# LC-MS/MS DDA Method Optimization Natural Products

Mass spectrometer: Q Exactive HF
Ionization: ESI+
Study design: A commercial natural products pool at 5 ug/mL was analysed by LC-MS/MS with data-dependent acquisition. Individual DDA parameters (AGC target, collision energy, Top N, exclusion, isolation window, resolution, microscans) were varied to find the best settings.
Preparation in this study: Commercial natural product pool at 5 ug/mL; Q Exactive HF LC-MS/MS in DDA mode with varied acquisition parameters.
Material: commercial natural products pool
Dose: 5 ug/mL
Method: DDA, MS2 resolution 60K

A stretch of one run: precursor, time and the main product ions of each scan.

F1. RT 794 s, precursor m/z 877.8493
62.982, 60;
74.097, 51;
85.998, 51;
90.977, 590;
129.988, 610;
158.964, 433;
197.975, 209;
198.965, 63;
224.253, 54;
224.259, 98;
226.952, 999;
265.962, 886;
333.949, 57;
342.185, 50;
362.926, 101;
401.937, 144;
467.205, 75;
469.924, 66;
514.101, 56;
572.126, 54;
734.489, 48;
876.203, 48

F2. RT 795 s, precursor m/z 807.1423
198.965, 163;
242.955, 72;
311.090, 128;
355.080, 194;
467.205, 999

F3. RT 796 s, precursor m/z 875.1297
198.965, 137;
242.954, 73;
311.090, 96;
355.080, 181;
467.205, 999

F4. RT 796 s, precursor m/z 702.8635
90.977, 670;
158.964, 654;
226.951, 999;
362.926, 56;
467.205, 32

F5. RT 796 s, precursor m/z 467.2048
51.911, 40;
62.982, 298;
198.965, 909;
224.944, 28;
242.954, 380;
311.090, 457;
355.079, 736;
467.205, 999

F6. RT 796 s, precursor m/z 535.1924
51.911, 38;
62.982, 103;
198.965, 450;
242.954, 201;
311.090, 242;
355.079, 376;
467.205, 999

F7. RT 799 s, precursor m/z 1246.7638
90.977, 198;
158.964, 299;
226.951, 999;
294.939, 59;
362.926, 270;
430.914, 262;
498.901, 72;
566.888, 38

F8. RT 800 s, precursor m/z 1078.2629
90.977, 135;
113.908, 20;
158.964, 86;
159.998, 81;
171.903, 23;
203.169, 21;
216.893, 226;
216.900, 135;
220.245, 23;
226.951, 163;
231.909, 20;
273.276, 21;
303.324, 73;
342.682, 21;
373.074, 21;
429.319, 68;
551.402, 22;
556.945, 22;
835.519, 25;
1078.263, 999

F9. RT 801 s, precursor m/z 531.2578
59.028, 39;
59.042, 7;
90.977, 68;
107.008, 11;
142.939, 101;
151.034, 11;
158.964, 21;
190.970, 12;
195.061, 8;
221.076, 6;
226.951, 9;
239.087, 16;
265.103, 5;
303.328, 10;
319.222, 5;
363.248, 7;
407.275, 8;
411.308, 136;
427.304, 15;
451.301, 41;
531.258, 999

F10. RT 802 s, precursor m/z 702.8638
90.977, 658;
158.964, 587;
226.951, 999;
362.926, 54

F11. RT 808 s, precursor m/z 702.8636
90.977, 685;
158.964, 621;
226.951, 999;
362.926, 57

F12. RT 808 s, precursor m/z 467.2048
62.982, 336;
70.888, 32;
98.064, 32;
104.891, 32;
120.851, 31;
123.874, 35;
126.936, 37;
130.085, 33;
183.815, 31;
186.211, 34;
198.965, 999;
209.907, 35;
220.166, 179;
224.944, 54;
242.955, 419;
243.116, 34;
303.329, 61;
311.090, 379;
324.255, 33;
355.079, 676;
414.366, 37;
467.205, 755

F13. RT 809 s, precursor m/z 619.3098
56.021, 16;
64.978, 18;
89.060, 16;
100.878, 20;
142.939, 38;
239.086, 27;
261.730, 17;
263.146, 20;
265.102, 20;
303.322, 40;
303.333, 65;
353.408, 16;
371.106, 21;
375.029, 19;
414.662, 17;
442.117, 18;
499.360, 201;
539.352, 25;
549.489, 18;
580.084, 19;
584.655, 18;
619.310, 999

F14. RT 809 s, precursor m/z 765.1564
63.042, 41;
64.978, 82;
74.097, 343;
77.965, 46;
87.929, 42;
89.896, 48;
129.895, 46;
215.982, 48;
226.951, 54;
234.213, 44;
262.264, 48;
303.328, 315;
317.830, 44;
322.237, 58;
432.371, 51;
610.230, 58;
765.156, 999

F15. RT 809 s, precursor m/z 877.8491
74.097, 70;
90.977, 639;
112.953, 38;
129.988, 691;
158.964, 554;
165.956, 42;
181.968, 39;
186.161, 38;
197.217, 37;
197.975, 219;
198.956, 50;
226.951, 999;
265.962, 961;
294.938, 78;
303.329, 135;
362.927, 183;
401.937, 154;
469.926, 51;
509.460, 39;
565.137, 42;
583.347, 45;
770.561, 40

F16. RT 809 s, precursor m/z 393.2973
59.909, 63;
62.982, 88;
74.097, 122;
93.020, 58;
105.111, 71;
106.089, 67;
107.146, 67;
108.902, 62;
120.987, 75;
181.209, 61;
209.800, 63;
224.257, 66;
224.263, 130;
233.928, 65;
256.871, 67;
279.143, 57;
281.172, 97;
284.872, 73;
303.332, 78;
310.140, 72;
376.105, 61;
393.297, 999

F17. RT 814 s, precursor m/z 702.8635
90.977, 723;
158.964, 621;
226.951, 999;
362.926, 57

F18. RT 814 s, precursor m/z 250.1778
52.937, 49;
53.930, 54;
70.991, 57;
72.026, 68;
84.014, 62;
89.898, 59;
96.898, 60;
138.119, 65;
145.146, 60;
224.259, 193;
250.178, 999

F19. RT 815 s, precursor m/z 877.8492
84.067, 39;
90.977, 511;
129.988, 680;
135.992, 39;
158.964, 459;
172.837, 38;
197.975, 199;
226.951, 881;
265.962, 999;
273.992, 37;
294.939, 40;
303.328, 259;
333.949, 48;
362.926, 67;
401.937, 111;
447.714, 40;
453.448, 39;
499.954, 41;
651.998, 40;
666.329, 46;
719.621, 62;
743.252, 42

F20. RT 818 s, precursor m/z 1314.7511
90.977, 186;
158.964, 342;
226.951, 999;
294.939, 76;
362.926, 299;
430.914, 362;
498.901, 104;
566.889, 88;
634.875, 33

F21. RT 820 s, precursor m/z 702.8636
90.977, 716;
158.964, 600;
226.952, 999;
362.926, 47

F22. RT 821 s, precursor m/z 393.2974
66.003, 46;
66.043, 41;
74.097, 79;
79.993, 40;
80.908, 43;
88.088, 53;
90.875, 44;
90.977, 76;
132.920, 44;
149.121, 42;
155.161, 52;
166.037, 46;
287.269, 42;
303.272, 50;
303.328, 62;
325.329, 44;
347.094, 47;
351.292, 50;
352.405, 42;
382.314, 44;
393.297, 999

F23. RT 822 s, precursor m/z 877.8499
62.982, 81;
90.977, 601;
129.988, 739;
158.964, 542;
197.975, 183;
198.957, 45;
224.258, 106;
226.951, 909;
265.962, 999;
294.939, 61;
303.330, 55;
362.926, 167;
401.936, 115;
430.913, 54;
434.456, 44;
445.536, 53;
469.924, 50;
507.910, 40;
561.821, 44;
568.556, 43;
614.778, 44;
669.449, 45

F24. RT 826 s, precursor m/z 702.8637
90.977, 714;
158.964, 601;
226.952, 999;
362.926, 51

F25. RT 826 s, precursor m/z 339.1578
55.055, 41;
57.071, 48;
62.982, 54;
64.978, 64;
69.070, 39;
71.086, 46;
81.070, 36;
97.102, 33;
97.914, 31;
119.995, 33;
135.003, 72;
142.939, 999;
159.115, 30;
167.038, 31;
203.066, 164;
203.184, 31;
224.253, 38;
224.260, 95;
258.144, 30;
262.301, 32;
317.696, 37;
339.158, 477

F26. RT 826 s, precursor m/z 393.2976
51.020, 44;
64.978, 53;
69.992, 39;
71.083, 44;
90.977, 48;
93.938, 47;
103.982, 43;
120.988, 73;
151.104, 46;
158.147, 52;
167.917, 51;
171.922, 44;
199.865, 54;
202.255, 54;
204.932, 59;
206.247, 54;
218.221, 51;
218.235, 358;
281.173, 66;
303.326, 124;
370.827, 47;
393.298, 999

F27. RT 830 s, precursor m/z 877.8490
62.982, 67;
87.064, 38;
90.977, 573;
94.999, 39;
96.897, 37;
119.121, 37;
129.988, 725;
143.038, 37;
158.964, 592;
197.975, 222;
224.255, 109;
226.951, 867;
265.962, 999;
294.938, 57;
303.329, 48;
306.093, 44;
323.239, 39;
362.926, 96;
386.372, 39;
401.938, 103;
673.524, 37;
788.532, 38

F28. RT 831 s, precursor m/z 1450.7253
158.964, 252;
226.951, 999;
294.939, 51;
362.926, 293;
430.914, 359;
498.902, 134;
566.888, 153;
634.875, 65;
702.863, 30

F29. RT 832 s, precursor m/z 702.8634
90.977, 669;
158.964, 610;
226.951, 999;
362.926, 52

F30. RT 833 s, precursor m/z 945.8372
90.949, 44;
90.977, 721;
129.988, 706;
158.964, 589;
197.975, 176;
218.871, 46;
224.255, 119;
226.951, 999;
265.962, 860;
332.960, 44;
333.950, 61;
362.926, 183;
401.936, 215;
430.914, 78;
435.212, 47;
469.924, 104;
493.302, 44;
553.744, 48;
620.390, 49;
656.567, 47;
715.493, 44;
808.953, 51

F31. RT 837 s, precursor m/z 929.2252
80.948, 17;
89.900, 19;
90.977, 146;
135.003, 15;
158.964, 113;
163.913, 17;
216.923, 19;
226.951, 189;
230.072, 15;
249.915, 107;
277.005, 16;
303.321, 29;
303.332, 73;
317.902, 123;
362.926, 17;
373.902, 16;
385.890, 45;
453.878, 30;
832.497, 16;
901.411, 15;
913.630, 21;
929.225, 999

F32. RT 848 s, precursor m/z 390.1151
73.047, 36;
216.110, 33;
224.859, 30;
266.999, 65;
283.030, 999;
285.046, 603;
301.041, 104;
303.330, 68;
369.741, 34

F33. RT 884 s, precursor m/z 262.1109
73.047, 409;
91.058, 535;
116.053, 31;
219.119, 154;
221.084, 142;
239.095, 999

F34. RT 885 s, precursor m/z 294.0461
77.973, 42;
86.884, 44;
107.060, 45;
137.082, 71;
141.069, 40;
161.082, 43;
169.847, 46;
179.093, 47;
203.214, 45;
218.756, 305;
221.140, 49;
222.963, 41;
224.767, 37;
232.979, 42;
252.984, 103;
266.999, 49;
268.978, 59;
269.015, 999;
271.030, 320;
285.009, 441;
287.026, 47;
294.046, 141

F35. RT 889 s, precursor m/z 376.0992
51.043, 48;
66.042, 52;
77.953, 57;
80.960, 53;
84.918, 50;
117.062, 55;
139.978, 61;
141.130, 55;
162.947, 50;
224.222, 141;
266.999, 82;
269.015, 999;
271.030, 412;
285.010, 484;
287.026, 74;
295.262, 56;
303.021, 59

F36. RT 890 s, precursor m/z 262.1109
73.047, 487;
91.058, 572;
221.084, 111;
224.218, 39;
224.224, 33;
239.095, 999

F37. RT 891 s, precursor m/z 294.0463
56.050, 38;
68.082, 37;
72.017, 43;
95.945, 41;
153.055, 36;
179.929, 39;
187.064, 39;
219.892, 207;
219.899, 85;
239.095, 46;
252.983, 50;
268.978, 114;
269.015, 999;
270.993, 48;
271.030, 284;
275.302, 44;
281.003, 46;
284.026, 64;
285.010, 421;
287.026, 49;
294.047, 236

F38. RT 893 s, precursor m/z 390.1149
73.047, 35;
266.999, 72;
269.015, 56;
283.030, 999;
285.046, 601;
301.041, 78

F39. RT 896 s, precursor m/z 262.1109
73.047, 442;
91.058, 485;
221.084, 115;
239.095, 999

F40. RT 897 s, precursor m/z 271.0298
57.071, 457;
97.136, 346;
103.033, 358;
181.110, 353;
195.135, 308;
200.079, 344;
224.214, 397;
224.220, 999;
254.963, 528;
256.960, 365;
268.978, 800;
268.995, 497

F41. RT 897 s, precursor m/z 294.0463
220.232, 128;
220.239, 96;
221.140, 74;
247.789, 40;
252.984, 61;
268.978, 94;
269.015, 999;
270.994, 70;
271.030, 355;
284.025, 93;
285.009, 386;
294.047, 284

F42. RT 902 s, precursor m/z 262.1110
73.047, 500;
91.058, 533;
221.084, 111;
239.095, 999

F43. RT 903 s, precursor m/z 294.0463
53.892, 34;
56.009, 37;
66.036, 40;
101.887, 41;
149.023, 42;
178.109, 41;
197.060, 39;
197.195, 43;
220.237, 65;
220.243, 136;
221.140, 76;
252.983, 46;
266.999, 64;
268.979, 50;
269.015, 999;
270.994, 75;
271.031, 306;
284.025, 118;
285.010, 345;
287.026, 56;
294.046, 196

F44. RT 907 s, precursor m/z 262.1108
73.047, 428;
91.058, 531;
221.084, 95;
224.218, 39;
239.095, 999

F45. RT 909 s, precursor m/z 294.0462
61.039, 32;
91.058, 81;
101.955, 39;
145.821, 36;
152.075, 41;
152.138, 38;
175.166, 35;
179.093, 63;
220.240, 216;
236.784, 36;
239.095, 38;
252.984, 57;
258.879, 39;
268.802, 37;
268.978, 101;
269.015, 999;
271.030, 229;
284.026, 114;
285.010, 371;
294.046, 187

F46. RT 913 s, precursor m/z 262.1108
73.047, 441;
91.058, 498;
114.074, 36;
221.084, 106;
224.219, 35;
239.095, 999

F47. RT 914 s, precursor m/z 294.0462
74.876, 35;
76.088, 38;
91.058, 45;
91.092, 37;
121.040, 37;
173.891, 34;
177.003, 41;
182.190, 36;
221.139, 84;
229.001, 45;
239.095, 60;
252.983, 58;
266.999, 93;
268.978, 92;
269.015, 999;
271.030, 332;
284.025, 182;
284.137, 42;
285.010, 431;
287.025, 76;
294.046, 287

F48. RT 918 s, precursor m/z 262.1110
73.047, 528;
91.058, 600;
221.084, 99;
239.095, 999;
247.206, 37

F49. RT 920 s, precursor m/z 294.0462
67.993, 39;
91.058, 42;
102.872, 34;
132.872, 41;
173.965, 47;
221.139, 65;
239.095, 61;
252.983, 58;
254.999, 62;
266.015, 79;
266.999, 51;
268.978, 65;
269.015, 999;
270.994, 53;
271.030, 315;
284.025, 136;
285.010, 389;
287.048, 36;
289.004, 51;
290.826, 37;
290.979, 37;
294.046, 213

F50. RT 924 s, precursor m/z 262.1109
73.047, 427;
91.058, 574;
219.120, 34;
219.127, 71;
221.085, 100;
239.095, 999

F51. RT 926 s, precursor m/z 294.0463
69.002, 34;
80.889, 34;
90.940, 33;
138.179, 35;
161.082, 41;
179.093, 50;
221.140, 76;
225.019, 63;
242.972, 33;
249.831, 39;
252.984, 61;
266.015, 63;
266.999, 111;
268.979, 70;
269.015, 999;
270.994, 52;
271.030, 335;
284.026, 123;
285.009, 401;
287.026, 57;
290.750, 37;
294.047, 203

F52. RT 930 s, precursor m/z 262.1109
73.047, 446;
91.058, 559;
221.084, 106;
239.095, 999

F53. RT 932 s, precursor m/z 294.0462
67.038, 36;
73.047, 36;
88.963, 41;
137.082, 48;
150.940, 39;
179.093, 50;
180.842, 36;
183.031, 36;
192.001, 41;
193.933, 37;
232.856, 43;
239.095, 52;
248.129, 41;
266.015, 56;
266.999, 45;
268.978, 75;
269.015, 999;
270.994, 51;
271.030, 223;
284.026, 138;
285.009, 427;
294.047, 206

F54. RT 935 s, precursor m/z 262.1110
73.047, 501;
91.058, 594;
221.084, 89;
239.095, 999

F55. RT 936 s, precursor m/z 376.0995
73.047, 38;
76.052, 32;
119.890, 35;
176.098, 39;
178.043, 42;
178.208, 34;
182.971, 42;
208.104, 32;
224.220, 45;
245.227, 32;
258.217, 42;
266.999, 60;
268.978, 37;
269.015, 999;
271.030, 280;
283.030, 43;
285.010, 359;
285.046, 45

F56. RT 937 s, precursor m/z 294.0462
73.047, 45;
86.911, 36;
90.931, 37;
107.873, 37;
122.917, 35;
134.993, 35;
216.893, 36;
221.139, 46;
224.218, 51;
224.224, 65;
229.002, 39;
239.095, 67;
254.999, 68;
266.015, 59;
266.999, 56;
268.978, 104;
269.015, 999;
271.030, 307;
284.025, 141;
285.010, 450;
294.046, 238

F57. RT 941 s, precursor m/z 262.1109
73.047, 403;
91.058, 521;
221.084, 56;
224.220, 35;
239.095, 999

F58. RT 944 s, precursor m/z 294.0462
55.049, 36;
72.914, 38;
84.915, 35;
105.114, 37;
125.147, 36;
159.941, 42;
176.021, 40;
221.140, 56;
224.220, 76;
224.226, 52;
229.002, 43;
239.095, 53;
253.020, 41;
266.015, 91;
268.777, 35;
268.978, 72;
269.015, 999;
270.994, 65;
271.030, 294;
284.026, 127;
285.010, 446;
294.046, 196

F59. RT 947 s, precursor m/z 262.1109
73.047, 445;
91.058, 592;
221.084, 123;
239.095, 999

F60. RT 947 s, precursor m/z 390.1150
224.220, 66;
266.999, 43;
267.035, 44;
269.015, 64;
283.030, 999;
285.009, 49;
285.046, 593;
301.041, 107;
303.326, 31

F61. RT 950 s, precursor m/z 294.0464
50.980, 34;
73.047, 42;
81.099, 41;
90.927, 34;
101.072, 37;
185.169, 36;
224.221, 101;
239.095, 38;
252.984, 49;
266.015, 54;
266.999, 57;
268.978, 73;
269.015, 999;
270.994, 47;
271.031, 270;
284.026, 75;
285.009, 298;
290.222, 33;
294.046, 141

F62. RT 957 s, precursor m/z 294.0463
58.027, 31;
70.080, 30;
123.998, 35;
149.023, 33;
164.844, 32;
178.021, 32;
206.095, 31;
224.216, 72;
230.989, 30;
252.983, 46;
255.000, 44;
267.000, 38;
269.015, 999;
270.994, 44;
271.030, 298;
280.286, 34;
284.026, 96;
284.203, 35;
285.010, 448;
287.025, 39;
294.046, 176

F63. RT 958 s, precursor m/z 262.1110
73.047, 383;
91.058, 444;
221.084, 90;
223.182, 42;
239.095, 999
